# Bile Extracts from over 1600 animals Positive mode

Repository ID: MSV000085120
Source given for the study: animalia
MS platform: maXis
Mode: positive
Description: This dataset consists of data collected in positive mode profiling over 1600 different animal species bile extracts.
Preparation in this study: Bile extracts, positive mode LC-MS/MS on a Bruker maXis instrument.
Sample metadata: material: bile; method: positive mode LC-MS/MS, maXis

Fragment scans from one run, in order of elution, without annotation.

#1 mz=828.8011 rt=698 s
Big peaks [>25%]: 226.9503 | Mid-size peaks [5-25%]: 158.9585, 176.0615, 216.9240, 218.9212, 226.9159, 270.9751, 294.9237, 352.8569, 362.9173, 420.8695, 430.9059, 454.2246, 825.6740 | Small peaks [<5%]: 216.8910, 227.9477, 244.0199, 294.9520, 343.0496, 443.8496, 488.8815, 504.9290

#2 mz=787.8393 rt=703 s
Big peaks [>25%]: 226.9494, 312.0378 | Mid-size peaks [5-25%]: 107.9668, 132.9488, 135.0060, 158.9594, 162.0555, 172.0228, 172.9623, 176.0660, 181.1027, 184.0573, 228.9225, 241.0626, 243.9069, 243.9422, 244.0469, 270.9768, 294.9182, 294.9419, 309.9957, 311.0190, 311.9235, 379.0013, 379.9051, 382.9962, 458.2499

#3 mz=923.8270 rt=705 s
Big peaks [>25%]: 226.9499, 362.9294 | Mid-size peaks [5-25%]: 135.0001, 158.9533, 158.9716, 176.0618, 242.9209, 243.9281, 270.9677, 294.9327, 302.0305, 312.0417, 313.0409, 367.3644, 379.0122, 379.8672, 379.9147, 400.9109, 430.8524, 430.9053, 447.9082, 498.8838, 499.0318, 515.0118, 515.8784, 566.8644, 571.0648, 583.8807, 670.9824, 851.6848 | Small peaks [<5%]: 312.9896, 352.9036, 388.9554, 446.8799, 567.8576, 770.7450

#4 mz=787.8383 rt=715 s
Big peaks [>25%]: 226.9521 | Mid-size peaks [5-25%]: 107.9673, 158.9639, 175.0340, 176.0210, 176.0440, 200.9520, 240.9516, 243.9458, 270.9861, 294.9347, 298.9359, 309.0216, 311.0054, 311.9318, 311.9762, 312.0345, 313.9464, 341.1661, 362.9305, 379.8919, 447.0141, 447.9143

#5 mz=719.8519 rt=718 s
Big peaks [>25%]: 158.9643, 176.0658, 226.9489, 243.9377 | Mid-size peaks [5-25%]: 107.9669, 175.9493, 202.9890, 226.8972, 227.9567, 256.9641, 294.9534, 299.0945, 312.0298, 313.0315, 313.2152, 326.9496, 362.9142, 378.8697 | Small peaks [<5%]: 310.8811, 320.9182, 428.0821, 512.9589

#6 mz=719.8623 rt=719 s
Big peaks [>25%]: 158.9629, 176.0665, 226.9514, 243.9440 | Mid-size peaks [5-25%]: 135.0061, 162.0414, 175.0351, 175.9568, 176.0440, 200.9543, 219.0937, 227.9529, 245.1048, 297.9837, 311.9365, 312.0222, 315.1300, 378.9886, 399.0889, 515.2432

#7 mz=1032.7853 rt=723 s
Big peaks [>25%]: 226.9520, 362.9154 | Mid-size peaks [5-25%]: 134.9960, 158.9630, 216.9227, 218.9108, 228.9472, 268.9558, 270.9372, 270.9799, 284.9171, 294.9383, 296.9867, 352.9024, 358.9480, 365.2257, 396.9284, 420.8827, 422.8828, 430.9102, 431.9117, 437.1916, 488.8478, 488.8758, 515.8970, 556.8442, 557.9131, 562.9651, 566.8594, 624.8337, 688.6140, 760.7894, 980.7516 | Small peaks [<5%]: 243.9084, 352.9388, 433.0183

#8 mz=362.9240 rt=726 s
Big peaks [>25%]: 158.9632 | Mid-size peaks [5-25%]: 167.9945, 226.9527, 230.0036, 361.1338, 361.3319

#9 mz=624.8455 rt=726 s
Big peaks [>25%]: 158.9629, 216.9215, 226.9494, 622.0282 | Mid-size peaks [5-25%]: 200.9501, 218.9266, 227.9531, 455.9908, 477.9854, 540.0062, 558.0170, 621.9164, 622.9518, 623.0223 | Small peaks [<5%]: 217.9443, 218.8520, 226.8893, 236.9500, 268.9713, 269.9357, 270.9479, 289.1415, 289.9545, 291.9260, 294.9290, 310.9331, 356.9610, 373.9436, 391.9778, 393.9767, 413.9598, 457.8898, 475.9847, 476.9689, 621.8141

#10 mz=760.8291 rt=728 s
Big peaks [>25%]: 158.9649, 184.0713, 216.9224, 226.9506 | Mid-size peaks [5-25%]: 185.0675, 200.9551, 218.9179, 226.8939, 227.9551, 294.9312, 352.8920, 420.8842 | Small peaks [<5%]: 134.0202, 176.0679, 186.0717, 198.8641, 276.9510, 284.9105, 286.0492, 294.8924, 323.3087, 336.9240, 362.9075, 404.9239, 418.9119, 422.8919, 430.9092, 588.8142, 626.8365

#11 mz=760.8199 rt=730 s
Big peaks [>25%]: 184.0730, 226.9521 | Mid-size peaks [5-25%]: 158.9665, 185.0781, 216.9221, 218.9175 | Small peaks [<5%]: 125.0015, 186.0771, 200.9529, 206.8864, 216.8587, 226.8888, 227.9521, 243.9366, 270.9740, 272.0262, 283.8577, 284.9030, 286.9055, 288.0993, 289.9055, 291.8713, 294.9419, 352.8904, 354.8614, 354.8972, 355.7735, 362.9180, 366.0444, 368.9309, 387.9016, 404.9244, 420.8816, 421.8904, 422.8989, 488.8008

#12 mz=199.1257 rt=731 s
Big peaks [>25%]: 148.9738, 181.1146 | Mid-size peaks [5-25%]: 123.0370, 150.9759, 153.0410, 153.0830, 169.0411, 169.0784, 170.0846, 181.0752, 182.1097, 183.1111 | Small peaks [<5%]: 106.0661, 112.1113, 113.0176, 117.0344, 137.0426, 141.0527, 143.0663, 154.0603, 155.0424, 158.0950, 166.0808, 168.0674, 171.0784, 173.0442, 199.1272

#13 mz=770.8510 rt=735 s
Big peaks [>25%]: 226.9504 | Mid-size peaks [5-25%]: 158.9637, 294.9343, 362.9260, 430.9114 | Small peaks [<5%]: 227.9543, 228.9554, 498.8984

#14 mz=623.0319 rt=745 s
Big peaks [>25%]: 393.9699, 477.9868, 540.0071, 558.0142, 623.0341 | Mid-size peaks [5-25%]: 289.9431, 309.9543, 329.9569, 331.9498, 351.9595, 373.9635, 413.9786, 415.9649, 455.9841, 475.9921, 539.8975, 540.9778, 541.0056 | Small peaks [<5%]: 125.9930, 185.9465, 204.9706, 245.9422, 247.9249, 267.9408, 290.0036, 290.9254, 291.9411, 333.9376, 352.9365, 354.9259, 391.9721, 394.9692, 395.9695, 457.9819, 478.9606, 602.0266

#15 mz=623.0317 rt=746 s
Big peaks [>25%]: 475.9930, 477.9871, 540.0056, 558.0121, 623.0311 | Mid-size peaks [5-25%]: 125.9901, 287.9484, 289.9400, 290.9284, 291.9391, 329.9543, 331.9519, 351.9594, 353.9527, 393.9699, 413.9760, 415.9707, 416.9598, 455.9882, 457.9778, 478.9868, 541.0138, 559.0204 | Small peaks [<5%]: 206.9647, 245.9371, 247.9348, 267.9407, 269.9387, 311.9379, 333.9502, 349.9681, 352.9469, 373.9615, 391.9776, 411.9792, 539.8849

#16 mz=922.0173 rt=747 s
Big peaks [>25%]: 922.0173 | Mid-size peaks [5-25%]: 301.0972, 301.1369, 302.1437, 789.9903 | Small peaks [<5%]: 510.8912, 643.8815, 844.6770

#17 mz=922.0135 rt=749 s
Big peaks [>25%]: 922.0105 | Mid-size peaks [5-25%]: 301.1361 | Small peaks [<5%]: 136.9575, 440.1117, 623.7326, 705.9688, 749.9269, 790.0373, 867.6501

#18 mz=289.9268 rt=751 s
Big peaks [>25%]: 215.9066, 226.8953 | Mid-size peaks [5-25%]: 97.9632, 102.9741, 131.9699, 133.9334, 156.8942, 172.8409, 172.8631, 173.8695, 174.9027, 190.8682, 192.9194, 197.8880, 198.8944, 198.9411, 203.8772, 208.8878, 210.9193, 216.8794, 233.8836, 235.9153, 236.8864, 238.9051, 245.0715, 254.8912, 265.0409

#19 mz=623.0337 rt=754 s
Big peaks [>25%]: 393.9710, 477.9879, 540.0077, 558.0195, 623.0326 | Mid-size peaks [5-25%]: 287.9479, 289.9408, 290.9306, 331.9508, 351.9587, 395.9630, 413.9754, 415.9709, 455.9888, 457.9840, 475.9940, 541.0104 | Small peaks [<5%]: 125.9896, 204.9718, 245.9382, 269.9364, 288.9281, 291.9409, 292.9271, 311.9482, 329.9604, 333.9432, 352.9427, 353.9516, 373.9590, 411.9824

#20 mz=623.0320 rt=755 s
Big peaks [>25%]: 393.9702, 477.9886, 540.0054, 558.0178, 623.0319 | Mid-size peaks [5-25%]: 125.9897, 269.9366, 289.9407, 290.9305, 331.9533, 351.9588, 413.9788, 415.9716, 455.9879, 457.9878, 475.9926, 541.0092 | Small peaks [<5%]: 168.0017, 204.9728, 267.9400, 274.9332, 287.9483, 291.9355, 329.9573, 333.9487, 349.9632, 352.9443, 353.9514, 354.9412, 371.9711, 373.9611, 395.9625, 411.9746, 478.9879, 559.0217, 602.0226

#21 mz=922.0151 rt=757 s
Big peaks [>25%]: 922.0114 | Mid-size peaks [5-25%]: 301.1370 | Small peaks [<5%]: 125.9838, 137.0130, 266.9137, 301.1014, 302.1467, 311.0063, 405.0606, 564.3612, 602.0469, 622.0302, 643.9981, 659.7585, 677.9483, 695.9794, 705.9707, 789.9766, 800.9803

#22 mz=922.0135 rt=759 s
Big peaks [>25%]: 922.0121 | Mid-size peaks [5-25%]: 301.1371 | Small peaks [<5%]: 100.0014, 221.9651, 305.2157, 331.9357, 464.7722, 571.8333, 621.9945, 622.0395, 677.9435, 705.9694, 729.9293, 729.9702, 731.9498, 789.9283, 789.9863

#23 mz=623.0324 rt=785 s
Big peaks [>25%]: 393.9697, 477.9890, 540.0057, 558.0142, 623.0328 | Mid-size peaks [5-25%]: 287.9464, 289.9415, 329.9565, 331.9538, 351.9580, 353.9547, 413.9777, 415.9749, 455.9858, 457.9854, 475.9939, 478.9832, 541.0082, 559.0194 | Small peaks [<5%]: 125.9910, 269.9392, 290.9244, 291.9377, 333.9475, 352.9467, 373.9643, 395.9657

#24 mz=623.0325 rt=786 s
Big peaks [>25%]: 393.9703, 477.9892, 540.0062, 558.0183, 623.0328 | Mid-size peaks [5-25%]: 289.9422, 331.9532, 351.9583, 353.9564, 413.9760, 415.9720, 455.9864, 457.9844, 475.9953, 478.9904, 541.0127 | Small peaks [<5%]: 125.9910, 247.9326, 269.9377, 287.9459, 290.9292, 291.9375, 311.9435, 329.9583, 333.9462, 352.9483, 373.9636, 395.9661, 416.9605, 559.0207

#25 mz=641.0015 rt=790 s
Big peaks [>25%]: 149.0386, 454.8509, 602.0146, 637.9978

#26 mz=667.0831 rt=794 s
Big peaks [>25%]: 622.0288 | Mid-size peaks [5-25%]: 540.0085, 623.0090, 623.0388 | Small peaks [<5%]: 244.9254, 326.9646, 353.9709, 455.9917, 475.9723, 477.9907, 557.9919, 601.9901, 621.9167, 622.9446, 623.9954, 654.7812

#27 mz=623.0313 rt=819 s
Big peaks [>25%]: 393.9687, 475.9937, 477.9894, 540.0060, 558.0173, 623.0320 | Mid-size peaks [5-25%]: 289.9427, 331.9520, 351.9598, 352.9450, 391.9783, 395.9662, 413.9784, 415.9712, 455.9872, 457.9811, 541.0063 | Small peaks [<5%]: 125.9917, 269.9344, 274.9292, 287.9503, 290.9267, 292.9251, 309.9507, 311.9487, 329.9572, 333.9479, 353.9556, 373.9578, 414.9703, 478.9811, 559.0109

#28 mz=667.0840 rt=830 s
Big peaks [>25%]: 622.0320 | Mid-size peaks [5-25%]: 477.9950, 539.9863, 621.9319, 623.0303, 624.0342 | Small peaks [<5%]: 267.9435, 330.9107, 393.9651, 413.9771, 415.9847, 422.8320, 455.9559, 521.7143, 558.0142, 601.9819, 621.8697
